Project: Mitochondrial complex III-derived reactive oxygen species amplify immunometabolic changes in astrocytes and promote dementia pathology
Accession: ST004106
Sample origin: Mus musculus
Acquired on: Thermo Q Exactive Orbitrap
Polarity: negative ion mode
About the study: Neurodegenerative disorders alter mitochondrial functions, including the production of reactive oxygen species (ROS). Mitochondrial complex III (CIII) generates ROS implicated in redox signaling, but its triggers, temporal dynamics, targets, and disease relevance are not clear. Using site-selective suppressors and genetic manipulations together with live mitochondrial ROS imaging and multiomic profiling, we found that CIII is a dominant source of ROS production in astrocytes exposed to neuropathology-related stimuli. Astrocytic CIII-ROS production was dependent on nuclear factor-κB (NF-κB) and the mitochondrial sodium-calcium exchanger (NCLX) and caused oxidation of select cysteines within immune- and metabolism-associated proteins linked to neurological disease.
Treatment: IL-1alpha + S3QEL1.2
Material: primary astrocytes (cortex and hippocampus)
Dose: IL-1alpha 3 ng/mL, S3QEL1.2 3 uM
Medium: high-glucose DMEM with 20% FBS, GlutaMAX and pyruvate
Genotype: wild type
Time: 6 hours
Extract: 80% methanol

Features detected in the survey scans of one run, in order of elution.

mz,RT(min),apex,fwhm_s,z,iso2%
256.236,8.04,4.9e4,7,-,-
121.041,8.04,4.6e4,9,-,-
315.036,8.04,4.3e4,17,-,-
206.991,8.04,4.3e4,7,-,-
115.040,8.07,3.6e5,130,-,-
365.031,8.07,2.8e5,24,-,-
89.030,8.07,2.7e5,10,-,-
125.001,8.07,1.9e5,9,-,-
343.037,8.07,1.6e5,60,1,-
146.983,8.07,8.0e4,17,-,-
138.031,8.07,5.7e4,56,-,-
146.082,8.09,3.1e5,14,1,-
89.046,8.09,2.6e5,10,-,-
146.046,8.09,1.5e5,15,-,-
71.014,8.09,1.3e5,16,-,-
447.034,8.09,1.2e5,20,-,-
201.057,8.09,9.7e4,11,-,-
395.041,8.09,8.0e4,17,-,-
238.981,8.09,7.4e4,61,-,-
260.963,8.09,7.1e4,41,-,-
228.085,8.09,6.3e4,15,-,-
253.030,8.09,6.2e4,17,-,-
94.990,8.09,5.6e4,32,-,-
373.047,8.09,4.9e4,9,-,-
82.041,8.09,4.7e4,11,-,-
233.039,8.09,3.8e4,9,-,-
117.019,8.11,4.6e5,112,-,-
89.002,8.11,3.9e5,7,-,-
89.032,8.11,1.0e5,16,-,-
342.966,8.11,4.6e4,15,-,-
133.052,8.11,4.3e4,9,-,-
141.067,8.11,3.7e4,12,-,-
258.984,8.13,6.9e4,40,-,-
173.012,8.13,6.0e4,21,-,-
154.928,8.13,2.8e4,222,-,-
174.077,8.15,5.5e4,15,-,-
143.046,8.15,4.0e4,14,-,-
128.018,8.15,2.9e4,30,-,-
174.030,8.17,5.3e4,17,-,-
127.999,8.17,3.1e4,7,-,-
367.028,8.19,3.4e4,30,-,-
116.067,8.21,1.3e5,5,-,-
504.092,8.21,3.7e4,19,-,-
142.025,8.21,3.7e4,6,-,-
137.986,8.23,6.1e4,26,-,-
482.097,8.23,3.8e4,19,-,-
208.934,8.23,3.2e4,12,-,-
234.976,8.25,1.3e5,7,-,-
288.094,8.25,7.7e4,10,-,-
231.978,8.25,7.2e4,9,-,-
400.094,8.25,6.3e4,15,-,-
401.096,8.25,3.7e4,7,-,-
199.072,8.25,3.4e4,51,-,-
132.868,8.25,3.2e4,9,-,-
283.078,8.27,6.6e4,25,-,-
315.141,8.27,6.1e4,10,-,-
134.028,8.27,4.6e4,15,-,-
175.061,8.27,4.4e4,12,-,-
234.039,8.27,3.4e4,10,-,-
125.900,8.27,2.9e4,21,-,-
340.086,8.29,1.9e5,15,1,13
255.132,8.29,3.9e4,11,-,-
212.059,8.29,3.9e4,10,-,-
214.048,8.29,2.8e4,11,-,-
198.074,8.31,4.4e5,14,1,-
196.072,8.31,4.0e4,14,-,-
103.040,8.33,4.0e5,5,-,-
122.025,8.33,3.9e5,33,-,-
116.076,8.33,3.0e5,14,1,62
117.069,8.33,1.5e5,16,-,-
168.078,8.33,1.3e5,12,-,-
116.077,8.33,1.0e5,14,-,-
422.089,8.33,8.8e4,15,-,-
89.047,8.33,7.8e4,12,-,-
116.039,8.33,7.7e4,15,-,-
201.049,8.33,6.9e4,16,-,-
280.078,8.33,3.7e4,11,-,-
420.073,8.33,3.7e4,12,-,-
138.987,8.33,3.5e4,46,-,-
134.895,8.33,3.4e4,40,-,-
261.057,8.33,3.2e4,9,-,-
142.025,8.33,3.1e4,93,-,-
116.075,8.35,2.3e5,15,1,79
256.067,8.35,1.9e5,12,1,19
143.991,8.35,1.9e5,51,-,-
338.070,8.35,8.5e4,10,-,-
116.105,8.35,7.4e4,11,-,-
116.078,8.35,6.8e4,12,-,-
236.060,8.35,5.7e4,12,-,-
167.035,8.35,4.9e4,112,-,-
310.089,8.35,2.9e4,5,-,-
135.056,8.35,2.9e4,7,-,-
141.023,8.35,2.9e4,39,-,-
217.083,8.38,1.2e5,15,-,-
156.067,8.38,6.0e4,14,-,-
117.077,8.38,3.3e4,12,-,-
196.059,8.40,5.5e4,11,-,-
165.030,8.40,3.7e4,53,-,-
147.066,8.40,3.3e4,18,-,-
128.029,8.42,5.1e4,16,-,-
103.040,8.44,3.1e5,5,-,-
128.031,8.46,7.5e4,18,-,-
211.082,8.48,1.3e5,16,-,-
187.038,8.48,5.5e4,16,-,-
247.994,8.48,4.8e4,18,-,-
181.947,8.48,4.6e4,25,-,-
226.012,8.48,3.6e4,17,-,-
214.057,8.48,3.4e4,15,-,-
280.103,8.48,3.3e4,13,-,-
133.051,8.48,2.9e4,35,-,-
355.024,8.48,2.8e4,14,-,-
201.016,8.48,2.8e4,83,-,-
213.013,8.50,3.9e5,15,1,-
210.038,8.50,3.7e5,19,1,-
103.040,8.50,3.2e5,24,-,-
270.047,8.50,2.2e5,15,1,14
352.050,8.50,1.0e5,18,-,-
279.059,8.50,9.8e4,14,-,-
150.017,8.50,9.5e4,19,-,-
292.041,8.50,6.0e4,18,-,-
209.949,8.50,5.8e4,15,-,-
292.029,8.50,5.2e4,20,-,-
273.021,8.50,4.6e4,13,-,-
434.053,8.50,3.9e4,15,-,-
129.033,8.50,3.7e4,18,-,-
176.056,8.50,3.6e4,15,-,-
286.003,8.52,9.6e4,30,-,-
185.994,8.52,6.6e4,22,-,-
204.000,8.54,2.3e5,27,-,-
214.022,8.56,3.4e5,19,-,-
128.040,8.56,7.0e4,22,-,-
89.046,8.56,4.0e4,20,-,-
205.997,8.56,3.6e4,24,-,-
425.040,8.59,5.8e4,19,-,-
517.725,8.59,5.5e4,13,2,-
204.026,8.59,4.2e4,72,-,-
368.005,8.59,3.7e4,28,-,-
236.003,8.61,1.3e5,15,-,-
152.023,8.63,5.1e4,18,-,-
253.093,8.63,3.5e4,95,-,-
233.029,8.63,3.5e4,17,-,-
122.025,8.67,3.9e5,9,-,-
155.010,8.67,1.7e5,13,-,-
310.096,8.67,5.5e4,12,-,-
131.010,8.67,3.9e4,11,-,-
381.005,8.67,3.0e4,29,-,-
127.015,8.69,3.9e5,29,-,-
187.010,8.69,2.4e5,13,1,14
127.001,8.69,2.1e5,11,-,-
178.972,8.69,1.3e5,19,-,-
447.034,8.69,6.0e4,14,1,-
235.953,8.69,4.7e4,34,-,-
187.109,8.69,4.4e4,11,-,-
194.906,8.69,3.8e4,14,-,-
269.013,8.69,3.5e4,11,-,-
507.042,8.69,3.0e4,17,-,-
208.934,8.71,3.4e4,9,-,-
258.182,8.74,3.6e4,14,-,-
220.119,8.78,1.8e5,15,-,-
308.098,8.80,3.0e5,16,1,-
256.059,8.80,4.1e4,14,-,-
187.072,8.82,3.7e5,14,1,-
180.033,8.82,2.5e5,18,-,-
146.082,8.82,1.0e5,16,-,-
71.014,8.84,4.1e5,7,-,-
277.033,8.84,1.0e5,30,-,-
171.027,8.84,6.4e4,35,-,-
343.049,8.84,4.5e4,34,-,-
272.054,8.84,3.2e4,29,-,-
341.171,8.84,2.8e4,11,-,-
243.055,8.88,1.4e5,30,1,-
367.135,8.88,4.0e4,14,-,-
360.097,8.90,1.9e5,9,1,-
281.107,8.92,3.1e5,7,1,-
208.119,8.92,6.3e4,9,-,-
425.190,8.92,5.3e4,10,-,-
425.177,8.92,5.0e4,10,-,-
278.124,8.92,4.9e4,12,-,-
283.166,8.92,4.5e4,9,-,-
365.169,8.92,3.9e4,10,-,-
179.064,8.92,3.8e4,19,-,-
133.052,8.92,3.0e4,33,-,-
381.143,8.92,3.0e4,9,-,-
464.239,8.94,3.0e5,9,1,-
263.097,8.94,1.5e5,20,1,11
319.143,8.94,8.2e4,10,-,-
346.161,8.94,6.9e4,10,-,-
198.090,8.94,4.8e4,9,-,-
225.061,8.94,3.3e4,25,-,-
322.069,8.94,3.3e4,29,-,-
321.139,8.94,2.8e4,7,-,-
239.077,8.96,2.5e5,22,1,-
149.045,8.96,2.5e5,28,-,-
324.093,8.96,1.7e5,14,1,-
231.036,8.96,8.5e4,35,-,-
95.014,8.96,7.7e4,22,-,-
269.087,8.96,6.0e4,17,-,-
546.244,8.96,3.7e4,7,-,-
382.112,8.96,3.4e4,19,-,-
321.080,8.96,3.1e4,28,-,-
196.061,8.96,2.9e4,42,-,-
131.035,8.98,4.6e5,26,1,-
144.030,8.98,4.5e5,16,1,-
383.122,8.98,2.6e5,14,1,-
322.078,8.98,2.0e5,25,-,-
203.056,8.98,1.5e5,24,-,-
182.070,8.98,6.4e4,14,-,-
405.104,8.98,6.1e4,19,-,-
238.025,8.98,5.4e4,25,-,-
367.080,8.98,4.0e4,6,-,-
119.050,8.98,4.0e4,16,-,-
203.067,8.98,3.2e4,14,-,-
126.020,9.00,2.7e5,30,1,-
85.029,9.00,1.5e5,29,-,-
344.072,9.00,1.2e5,25,-,-
259.130,9.00,9.7e4,23,-,-
442.120,9.00,7.1e4,20,-,-
278.043,9.00,6.0e4,21,-,-
261.047,9.00,6.0e4,29,-,-
443.132,9.00,5.8e4,15,1,-
265.044,9.00,5.5e4,22,-,-
399.096,9.00,4.2e4,12,-,-
465.112,9.00,4.0e4,13,-,-
564.182,9.00,3.2e4,11,-,-
202.048,9.03,5.1e4,21,-,-
205.052,9.03,4.5e4,22,-,-
226.083,9.05,1.4e5,10,-,-
300.025,9.05,4.9e4,30,-,-
213.025,9.05,3.7e4,28,-,-
323.065,9.05,3.2e4,26,-,-
153.017,9.07,1.8e5,30,-,-
215.024,9.07,5.9e4,21,-,-
284.050,9.07,4.6e4,45,-,-
185.022,9.09,2.2e5,10,-,-
321.067,9.09,1.9e5,29,-,-
261.059,9.09,1.6e5,30,-,-
171.015,9.09,7.6e4,28,-,-
282.033,9.09,6.4e4,28,-,-
344.060,9.09,5.7e4,11,-,-
426.063,9.09,3.0e4,13,-,-
180.060,9.11,3.0e5,10,-,-
306.968,9.11,1.7e5,14,-,-
377.089,9.11,8.6e4,5,-,-
305.054,9.11,7.7e4,10,-,-
404.081,9.11,7.1e4,28,-,-
403.070,9.11,6.4e4,16,-,-
176.002,9.11,5.1e4,21,-,-
307.084,9.11,4.9e4,8,-,-
365.085,9.11,4.6e4,9,-,-
159.015,9.11,3.8e4,30,-,-
463.093,9.11,3.4e4,16,-,-
299.098,9.11,3.3e4,16,-,-
355.136,9.11,3.1e4,5,-,-
361.007,9.11,2.8e4,10,-,-
175.072,9.13,7.2e4,13,-,-
348.141,9.13,5.4e4,10,-,-
403.057,9.13,4.2e4,31,-,-
168.078,9.19,2.4e5,11,1,-
215.067,9.19,3.6e4,13,-,-
150.023,9.19,3.2e4,14,-,-
370.124,9.22,1.4e5,11,-,-
343.037,9.22,1.0e5,24,1,28
362.146,9.22,6.9e4,17,-,-
425.040,9.22,3.1e4,28,-,-
250.081,9.22,3.1e4,11,-,-
277.073,9.24,1.3e5,4,-,-
231.978,9.26,1.1e5,8,-,-
232.925,9.26,4.1e4,6,-,-
236.971,9.26,3.6e4,11,-,-
203.082,9.26,3.6e4,6,-,-
234.976,9.28,9.2e4,10,-,-
255.096,9.28,4.9e4,13,-,-
197.045,9.28,3.2e4,55,-,-
102.056,9.30,4.1e5,20,-,-
114.031,9.30,3.1e5,17,-,-
321.043,9.30,1.6e5,18,1,-
299.048,9.30,9.9e4,15,-,-
217.003,9.30,9.8e4,188,-,-
214.995,9.30,7.6e4,14,-,-
140.010,9.30,7.4e4,18,-,-
158.034,9.30,7.4e4,14,-,-
463.054,9.30,6.3e4,17,-,-
242.014,9.30,5.8e4,14,-,-
276.995,9.30,5.7e4,14,-,-
193.013,9.30,5.5e4,15,-,-
255.013,9.30,4.0e4,18,-,-
419.065,9.30,4.0e4,10,-,-
818.590,9.30,2.9e4,27,-,-
239.040,9.32,4.2e5,17,1,-
285.045,9.32,1.7e5,18,-,-
381.051,9.32,1.3e5,15,1,-
181.080,9.32,1.3e5,17,-,-
171.066,9.32,1.2e5,23,-,-
145.062,9.32,1.1e5,10,-,-
161.009,9.32,8.4e4,12,-,-
163.061,9.32,7.8e4,23,-,-
220.032,9.32,6.7e4,17,-,-
171.041,9.32,6.1e4,18,-,-
355.172,9.32,5.5e4,13,-,-
217.059,9.32,4.3e4,15,-,-
310.114,9.32,3.7e4,17,-,-
315.081,9.32,3.4e4,10,-,-
358.998,9.32,2.9e4,17,-,-
97.004,9.34,8.7e4,19,-,-
337.063,9.34,7.7e4,10,-,-
192.034,9.34,6.9e4,18,-,-
327.140,9.34,4.2e4,9,-,-
405.073,9.34,4.0e4,17,1,-
361.039,9.34,3.9e4,15,-,-
279.089,9.34,3.0e4,15,-,-
217.057,9.34,3.0e4,12,-,-
271.104,9.34,2.8e4,26,-,-
75.009,9.36,4.3e5,103,-,-
339.115,9.36,8.2e4,13,-,-
403.045,9.36,5.4e4,13,-,-
263.062,9.39,2.6e5,17,1,14
405.086,9.39,4.4e4,17,-,-
227.077,9.39,3.5e4,17,-,-
150.019,9.39,2.9e4,72,-,-
241.093,9.41,3.4e5,17,1,-
323.083,9.41,3.0e5,15,1,16
238.093,9.41,1.6e5,27,-,-
279.048,9.41,1.4e5,17,-,-
323.095,9.41,8.9e4,14,-,-
345.065,9.41,7.7e4,17,-,-
204.000,9.41,7.0e4,26,-,-
487.076,9.41,4.4e4,14,-,-
427.067,9.41,2.8e4,12,-,-
170.997,9.43,1.7e5,19,-,-
399.131,9.43,1.0e5,13,-,-
345.077,9.43,3.7e4,19,-,-
260.998,9.43,3.4e4,17,-,-
272.062,9.45,2.1e5,19,1,-
235.953,9.45,3.5e4,24,-,-
455.097,9.47,5.7e4,15,-,-
209.066,9.49,1.1e5,22,-,-
135.031,9.49,4.1e4,20,-,-
246.046,9.49,2.9e4,18,-,-
206.067,9.49,2.9e4,10,-,-
365.031,9.51,1.9e5,36,1,14
247.040,9.51,1.3e5,19,-,-
239.060,9.54,9.9e4,15,-,-
143.991,9.54,8.5e4,28,-,-
146.966,9.54,8.4e4,29,-,-
134.895,9.54,4.0e4,24,-,-
245.043,9.56,4.2e5,20,-,-
175.072,9.56,7.9e4,10,-,-
246.041,9.56,4.4e4,10,-,-
368.124,9.58,3.9e5,10,-,-
127.015,9.58,3.5e5,33,-,-
116.972,9.58,2.4e5,23,-,-
194.906,9.58,1.0e5,20,-,-
403.070,9.58,8.1e4,14,-,-
208.934,9.58,7.1e4,31,-,-
260.963,9.58,6.9e4,30,-,-
135.971,9.58,5.5e4,67,-,-
364.960,9.58,3.5e4,9,-,-
345.015,9.58,3.3e4,15,-,-
119.947,9.58,3.1e4,24,-,-
549.184,9.58,3.1e4,5,-,-
254.961,9.58,2.9e4,19,-,-
223.020,9.60,4.2e5,19,1,-
178.973,9.60,3.5e5,15,-,-
115.040,9.60,3.3e5,31,-,-
164.038,9.60,2.6e5,16,1,-
156.991,9.60,2.5e5,57,-,-
275.054,9.60,2.0e5,11,-,-
305.023,9.60,1.7e5,18,-,-
153.017,9.60,1.2e5,20,-,-
397.115,9.60,9.4e4,12,-,-
447.034,9.60,9.3e4,25,1,-
302.073,9.60,8.3e4,14,-,-
201.038,9.60,8.3e4,19,-,-
260.974,9.60,7.4e4,15,-,-
285.026,9.60,7.1e4,42,-,-
282.957,9.60,6.2e4,12,-,-
252.066,9.60,6.1e4,12,-,-
238.981,9.60,5.7e4,35,-,-
387.026,9.60,5.6e4,15,-,-
337.054,9.60,4.3e4,10,-,-
203.082,9.60,4.1e4,9,-,-
403.083,9.60,4.0e4,14,-,-
342.966,9.60,3.5e4,19,-,-
238.994,9.60,3.4e4,18,-,-
194.946,9.60,3.3e4,13,-,-
236.971,9.60,3.0e4,10,-,-
424.969,9.60,3.0e4,10,-,-
262.048,9.60,2.9e4,17,-,-
299.002,9.60,2.9e4,33,-,-
187.036,9.60,2.9e4,12,-,-
320.997,9.60,2.8e4,17,-,-
141.004,9.62,1.6e5,20,-,-
343.049,9.62,7.9e4,12,-,-
425.052,9.62,6.3e4,10,-,-
196.028,9.62,5.3e4,15,-,-
263.012,9.62,4.4e4,23,-,-
381.005,9.62,4.1e4,23,-,-
449.108,9.62,3.8e4,9,-,-
345.105,9.62,3.6e4,5,-,-
165.034,9.62,2.9e4,8,-,-
